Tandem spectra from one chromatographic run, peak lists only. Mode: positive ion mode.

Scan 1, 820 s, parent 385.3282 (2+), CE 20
(43.0527, 0.699)  (44.0503, 0.370)  (55.0551, 0.644)  (57.0690, 0.712)  (57.7567, 0.260)  (72.0449, 0.288)  (85.6535, 0.123)  (86.0966, 0.671)  (107.0841, 0.630)  (125.0109, 0.630)  (125.0885, 0.877)  (129.5735, 0.123)  (138.5846, 0.123)  (149.9394, 0.123)  (170.7503, 0.123)  (184.0687, 1.000)  (236.2375, 0.699)  (253.8618, 0.288)  (264.2689, 0.343)  (306.8628, 0.452)  (308.1655, 0.849)  (411.3909, 0.123)  (428.2650, 0.123)  (430.6884, 0.123)  (459.5201, 0.123)  (595.4551, 0.123)  (659.3936, 0.123)  (676.7234, 0.123)  (755.1166, 0.123)  (765.7961, 0.123)

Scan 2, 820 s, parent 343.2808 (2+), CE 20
(44.0193, 0.821)  (45.0384, 0.643)  (45.6397, 0.161)  (55.0540, 1.000)  (57.0694, 0.946)  (60.0818, 0.964)  (61.0828, 0.929)  (64.9273, 0.804)  (65.5823, 0.161)  (75.1648, 0.161)  (75.8422, 0.161)  (81.9247, 0.161)  (137.0692, 0.732)  (167.8587, 0.661)  (169.0503, 0.714)  (184.0705, 0.643)  (223.0772, 0.161)  (244.8819, 0.161)  (248.9520, 0.161)  (256.2611, 0.482)  (264.2649, 0.964)  (265.1840, 0.500)  (321.4420, 0.161)  (345.1070, 0.643)  (345.2003, 0.804)  (400.5412, 0.679)  (402.5826, 0.161)  (406.3505, 0.161)  (422.0686, 0.161)  (526.0530, 0.161)  (532.8157, 0.161)  (640.2030, 0.161)  (652.5824, 0.161)

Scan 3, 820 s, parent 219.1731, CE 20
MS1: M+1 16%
(53.0403, 0.048)  (56.9429, 0.242)  (72.9356, 0.210)  (99.0402, 0.269)  (191.1146, 0.376)  (203.1404, 1.000)  (219.1714, 0.527)

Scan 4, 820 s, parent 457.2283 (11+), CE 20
(58.0813, 0.031)  (118.9724, 0.083)  (120.9639, 0.139)  (129.0677, 0.149)  (129.6738, 0.031)  (131.8990, 0.031)  (155.1086, 0.292)  (164.0140, 0.122)  (171.1163, 0.125)  (181.0473, 0.101)  (184.0708, 0.163)  (184.0897, 0.111)  (199.1455, 0.153)  (227.0338, 0.177)  (227.1279, 0.212)  (243.2047, 0.153)  (254.9120, 0.139)  (337.0292, 0.031)  (337.2659, 0.153)  (379.2746, 0.139)  (388.0396, 0.031)  (439.2168, 0.170)  (457.2279, 1.000)  (459.2441, 0.115)  (478.3272, 0.167)  (679.9984, 0.031)  (856.4691, 0.031)  (875.8132, 0.031)  (877.9077, 0.031)  (981.9407, 0.031)  (991.6475, 0.031)  (1016.4990, 0.031)  (1195.7206, 0.031)  (1209.8383, 0.031)

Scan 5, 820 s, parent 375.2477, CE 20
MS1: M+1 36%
(102.0901, 0.144)  (158.8340, 0.031)  (168.0191, 0.100)  (171.1036, 0.069)  (201.1258, 0.096)  (220.9931, 0.096)  (221.0208, 0.031)  (229.0844, 0.031)  (249.1901, 0.031)  (250.8353, 0.031)  (259.8362, 0.031)  (271.9942, 0.031)  (287.9029, 0.137)  (296.1221, 0.347)  (297.1258, 0.237)  (311.3070, 0.058)  (344.9466, 0.031)  (375.2466, 1.000)

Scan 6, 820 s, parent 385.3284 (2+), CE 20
(43.0519, 0.244)  (45.0439, 0.277)  (69.0688, 0.113)  (72.9038, 0.042)  (121.2942, 0.042)  (155.0477, 0.042)  (159.1117, 0.207)  (182.9213, 0.169)  (184.0719, 1.000)  (186.9500, 0.042)  (206.5089, 0.042)  (224.0876, 0.183)  (236.2356, 0.253)  (262.2482, 0.207)  (264.2684, 0.225)  (265.2703, 0.131)  (322.7903, 0.042)  (335.7521, 0.042)  (367.2658, 0.216)  (391.2688, 0.122)  (396.3690, 0.042)  (397.2080, 0.042)  (445.6475, 0.042)  (510.6591, 0.042)  (685.9131, 0.042)  (689.3091, 0.042)  (703.3315, 0.042)  (707.3174, 0.089)  (742.6906, 0.042)  (763.2928, 0.042)

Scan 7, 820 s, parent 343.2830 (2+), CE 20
(57.0689, 0.504)  (60.0806, 0.302)  (87.9761, 0.076)  (124.9969, 0.244)  (152.6614, 0.076)  (172.0925, 0.336)  (184.0731, 1.000)  (229.9654, 0.076)  (236.2356, 0.471)  (247.1400, 0.076)  (264.2667, 0.950)  (265.2719, 0.639)  (324.8833, 0.076)  (345.1307, 0.269)  (346.1591, 0.076)  (360.0544, 0.076)  (395.1058, 0.076)  (456.1537, 0.076)  (500.6149, 0.076)  (551.1174, 0.076)  (676.1430, 0.076)

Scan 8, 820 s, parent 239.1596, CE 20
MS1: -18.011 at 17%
(41.9726, 0.114)  (45.0340, 1.000)  (57.0698, 0.962)  (128.9217, 0.544)  (128.9624, 0.114)  (163.9967, 0.177)  (217.1590, 0.114)

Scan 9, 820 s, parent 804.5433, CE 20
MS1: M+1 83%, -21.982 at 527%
(146.9794, 0.233)  (148.9842, 0.140)  (176.0651, 0.103)  (184.0706, 0.701)  (185.0746, 0.179)  (186.0787, 0.120)  (189.1658, 0.146)  (199.1475, 0.106)  (265.2477, 0.140)  (279.0750, 0.176)  (320.9102, 0.080)  (361.1201, 0.110)  (367.2840, 0.123)  (435.3401, 0.083)  (455.1866, 0.093)  (480.3094, 0.096)  (530.4246, 0.159)  (542.4915, 0.143)  (599.4926, 0.146)  (601.5154, 0.106)  (604.6021, 0.093)  (605.5456, 0.120)  (617.5401, 0.103)  (621.4817, 0.269)  (622.4808, 0.146)  (622.5419, 0.076)  (623.4916, 0.073)  (623.5198, 0.090)  (624.5002, 0.086)  (718.5132, 0.086)  (745.4780, 0.070)  (759.5634, 0.066)  (762.0770, 0.113)  (783.5562, 0.083)  (802.6756, 0.246)  (804.5431, 1.000)

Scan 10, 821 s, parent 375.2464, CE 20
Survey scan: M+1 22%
(59.9601, 0.022)  (184.0725, 0.137)  (194.0280, 0.022)  (228.0057, 0.022)  (249.9574, 0.022)  (261.2189, 0.120)  (261.9892, 0.077)  (269.2715, 0.022)  (296.1259, 0.248)  (309.1240, 0.022)  (324.9315, 0.022)  (329.2237, 0.022)  (375.2476, 1.000)

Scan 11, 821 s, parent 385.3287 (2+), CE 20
(43.0537, 0.425)  (59.0735, 0.619)  (59.1547, 0.065)  (60.0796, 0.496)  (73.0283, 0.374)  (98.6824, 0.065)  (123.0263, 0.216)  (124.9989, 0.496)  (125.0166, 0.122)  (138.3035, 0.065)  (169.9894, 0.345)  (184.0696, 0.396)  (216.0597, 0.252)  (237.5782, 0.065)  (250.2506, 0.223)  (264.2649, 1.000)  (296.9816, 0.353)  (337.2196, 0.065)  (339.9961, 0.065)  (340.3528, 0.353)  (375.2672, 0.237)  (387.1919, 0.201)  (434.0350, 0.065)  (449.2184, 0.201)  (487.8684, 0.065)  (531.2199, 0.237)  (659.2161, 0.065)

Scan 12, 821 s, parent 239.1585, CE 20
(45.0331, 1.000)  (65.7937, 0.061)  (73.5076, 0.061)  (101.1457, 0.061)  (116.0574, 0.755)  (122.4464, 0.061)  (147.4517, 0.061)  (156.4914, 0.061)  (162.1236, 0.313)  (174.7412, 0.061)  (181.4212, 0.061)  (196.1178, 0.061)  (232.8681, 0.061)

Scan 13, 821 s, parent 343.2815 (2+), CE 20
(42.0328, 0.576)  (43.0529, 0.404)  (44.4604, 0.091)  (44.4918, 0.091)  (45.0323, 0.828)  (60.0795, 0.515)  (71.0841, 0.192)  (107.0835, 0.455)  (111.1604, 0.091)  (119.2019, 0.091)  (131.1815, 0.091)  (135.5229, 0.091)  (161.3696, 0.091)  (165.4885, 0.091)  (184.0717, 0.788)  (223.1130, 0.434)  (226.9863, 0.232)  (264.2657, 1.000)  (265.2677, 0.273)  (302.2623, 0.364)  (327.1366, 0.091)  (345.2361, 0.444)  (384.1822, 0.091)

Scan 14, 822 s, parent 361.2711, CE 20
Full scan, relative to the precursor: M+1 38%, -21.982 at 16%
(55.0544, 0.846)  (57.0333, 1.000)  (64.8993, 0.138)  (93.0699, 0.554)  (166.0551, 0.138)  (240.0118, 0.138)  (259.2280, 0.446)  (295.8263, 0.138)  (307.2015, 0.292)

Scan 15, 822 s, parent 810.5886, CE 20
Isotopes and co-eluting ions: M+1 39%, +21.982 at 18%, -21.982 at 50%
(124.9985, 0.034)  (146.9800, 0.085)  (184.0719, 1.000)  (185.0764, 0.037)  (626.5780, 0.053)  (808.5801, 0.039)  (810.5844, 0.049)

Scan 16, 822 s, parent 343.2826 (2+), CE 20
(43.0528, 0.644)  (45.0331, 0.409)  (54.7177, 0.078)  (55.0541, 0.539)  (57.1912, 0.078)  (61.0384, 0.600)  (62.6003, 0.078)  (71.0238, 0.078)  (73.9786, 0.078)  (97.2016, 0.078)  (122.1043, 0.356)  (166.0596, 0.365)  (184.0722, 1.000)  (264.2656, 0.478)  (265.2677, 0.304)  (283.2778, 0.356)  (358.4487, 0.078)  (475.3136, 0.078)  (544.6719, 0.078)

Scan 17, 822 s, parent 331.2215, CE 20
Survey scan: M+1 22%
(43.0168, 0.405)  (61.0394, 0.595)  (93.9548, 0.107)  (126.0200, 0.476)  (135.1167, 0.440)  (192.0843, 0.464)  (207.8750, 0.440)  (222.8695, 0.143)  (245.1178, 0.381)  (296.0203, 0.345)  (313.3219, 0.107)  (331.2197, 1.000)

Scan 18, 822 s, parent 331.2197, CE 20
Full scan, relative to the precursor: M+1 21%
(112.8704, 0.125)  (154.9501, 0.306)  (206.1587, 0.750)  (207.0784, 1.000)  (239.9875, 0.125)  (316.2332, 0.125)

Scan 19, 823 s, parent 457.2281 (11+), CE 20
(40.9132, 0.051)  (55.0531, 0.219)  (83.0863, 0.157)  (84.0808, 0.242)  (98.9837, 0.309)  (109.1017, 0.253)  (110.1089, 0.056)  (128.2708, 0.051)  (134.0958, 0.051)  (136.9887, 0.185)  (143.9458, 0.051)  (166.0770, 0.152)  (184.0710, 0.197)  (213.1660, 0.208)  (253.2509, 0.191)  (280.1871, 0.124)  (291.2276, 0.135)  (302.1551, 0.303)  (311.2198, 0.096)  (317.8081, 0.197)  (318.1042, 0.079)  (319.2591, 0.180)  (327.6111, 0.214)  (337.2685, 0.298)  (360.2753, 0.118)  (361.2724, 0.135)  (382.7606, 0.360)  (398.0630, 0.180)  (439.2201, 0.197)  (457.2255, 1.000)  (468.7300, 0.051)  (470.7024, 0.051)  (478.3240, 0.118)  (502.3083, 0.096)  (579.5238, 0.157)  (752.5710, 0.124)

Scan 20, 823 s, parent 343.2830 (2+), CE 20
(40.7897, 0.063)  (41.0374, 0.514)  (43.0539, 0.704)  (66.2842, 0.063)  (86.0946, 0.296)  (86.7824, 0.085)  (99.6386, 0.063)  (124.5949, 0.063)  (184.0716, 1.000)  (202.1062, 0.218)  (256.2613, 0.275)  (264.2674, 0.704)  (282.2978, 0.063)  (415.2509, 0.063)  (421.8943, 0.063)  (464.4117, 0.063)  (586.5295, 0.063)

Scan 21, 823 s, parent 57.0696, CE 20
(45.1611, 1.000)

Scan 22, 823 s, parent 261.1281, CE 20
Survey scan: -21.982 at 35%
(51.9394, 0.161)  (152.9684, 0.069)  (167.9848, 0.069)  (171.1654, 0.069)  (185.0938, 0.323)  (189.1230, 0.169)  (189.9577, 0.069)  (251.7896, 0.069)  (261.1294, 1.000)

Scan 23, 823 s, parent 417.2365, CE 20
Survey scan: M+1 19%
(57.0687, 0.879)  (67.0539, 0.845)  (69.0681, 0.586)  (107.0838, 1.000)  (134.1010, 0.638)  (137.1284, 0.741)  (155.0102, 1.000)  (184.0644, 0.483)  (199.0641, 0.259)  (234.0592, 0.155)  (245.2235, 0.586)  (263.2343, 0.655)  (265.2451, 0.793)  (281.0111, 0.431)  (311.2921, 0.569)  (313.1547, 0.500)  (337.1096, 0.535)  (339.2347, 0.517)  (342.1826, 0.483)  (359.6845, 0.241)  (371.2561, 0.828)  (380.2668, 0.914)  (387.2530, 0.328)

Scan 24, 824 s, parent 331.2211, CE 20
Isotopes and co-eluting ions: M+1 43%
(58.0647, 0.456)  (118.9104, 0.066)  (141.0153, 0.588)  (149.9046, 0.316)  (251.9717, 0.066)  (293.0673, 0.066)  (331.2213, 1.000)

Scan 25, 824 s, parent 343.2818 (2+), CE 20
(45.0336, 0.611)  (55.0530, 0.100)  (59.4185, 0.100)  (60.0783, 0.167)  (61.0405, 0.378)  (62.6401, 0.100)  (177.8046, 0.100)  (184.0720, 1.000)  (185.0765, 0.478)  (245.9012, 0.100)  (263.1476, 0.478)  (263.2520, 0.400)  (264.2655, 0.700)  (265.2732, 0.800)  (284.2076, 0.100)  (345.2767, 0.433)  (556.2136, 0.100)  (587.6797, 0.100)  (609.0009, 0.100)

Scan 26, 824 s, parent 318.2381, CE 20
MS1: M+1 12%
(46.0656, 1.000)  (67.0521, 0.208)  (69.0685, 0.264)  (93.0688, 0.125)  (147.0793, 0.333)  (318.2371, 0.819)

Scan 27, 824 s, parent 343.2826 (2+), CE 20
(43.0527, 0.664)  (45.0409, 0.448)  (55.0547, 0.431)  (55.8360, 0.078)  (56.7428, 0.078)  (109.0986, 0.078)  (110.0973, 0.414)  (130.3763, 0.078)  (131.0471, 0.224)  (177.0738, 0.405)  (177.1680, 0.078)  (177.9911, 0.078)  (184.0750, 0.250)  (195.3921, 0.078)  (236.2350, 0.302)  (261.1349, 0.078)  (264.2674, 1.000)  (281.3321, 0.078)  (327.0399, 0.078)  (345.2187, 0.181)  (418.1256, 0.078)  (432.3274, 0.078)  (456.7682, 0.078)  (496.7961, 0.078)  (497.9528, 0.078)  (568.8281, 0.078)

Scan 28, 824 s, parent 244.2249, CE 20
(41.0388, 0.872)  (44.0515, 0.410)  (59.6222, 0.115)  (62.0579, 1.000)  (63.0637, 0.397)  (65.9162, 0.115)  (67.0565, 0.500)  (71.0861, 0.590)  (83.0850, 0.590)  (83.2093, 0.167)  (97.0900, 0.115)  (224.4337, 0.115)

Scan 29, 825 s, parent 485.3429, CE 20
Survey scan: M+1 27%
(45.0354, 1.000)  (57.0694, 0.921)  (109.0250, 0.461)  (127.1092, 0.088)  (133.0839, 0.422)  (143.9646, 0.088)  (165.0887, 0.451)  (171.8900, 0.088)  (188.1150, 0.412)  (237.2876, 0.088)  (246.8140, 0.088)  (289.8982, 0.098)  (315.1752, 0.225)  (327.1991, 0.088)  (330.1283, 0.422)  (344.1971, 0.265)  (371.1315, 0.245)  (410.3651, 0.088)  (426.3155, 0.431)  (427.4733, 0.118)  (432.2255, 0.314)  (463.6533, 0.088)  (477.1452, 0.088)  (478.1620, 0.088)  (485.3446, 0.196)

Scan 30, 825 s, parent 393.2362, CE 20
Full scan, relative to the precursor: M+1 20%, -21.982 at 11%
(41.0530, 0.043)  (60.0795, 0.123)  (86.0977, 0.160)  (163.1469, 0.077)  (164.9991, 0.092)  (184.0705, 1.000)  (239.0466, 0.135)  (251.0574, 0.111)  (262.2521, 0.049)  (264.2663, 0.360)  (332.2281, 0.108)  (343.3228, 0.083)  (373.2873, 0.148)

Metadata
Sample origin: Homo sapiens
Acquired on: Bruker TIMS tof MS
Study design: Evaluates filter aided sample preparation (FASP) as a way to isolate both protein and metabolite fractions from one urine sample. Metabolite profiles of FASP filtrate and FASP residue (concentrate) are compared with untreated raw urine by LC-MS.
Material: urine
Extract: FASP residue (concentrate)
Sample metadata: chromatography: Reversed phase; Bruker Intensity Solo 1.8 C18-2 (2.1 × 100 mm 1.8 μm 90 Å)
Project: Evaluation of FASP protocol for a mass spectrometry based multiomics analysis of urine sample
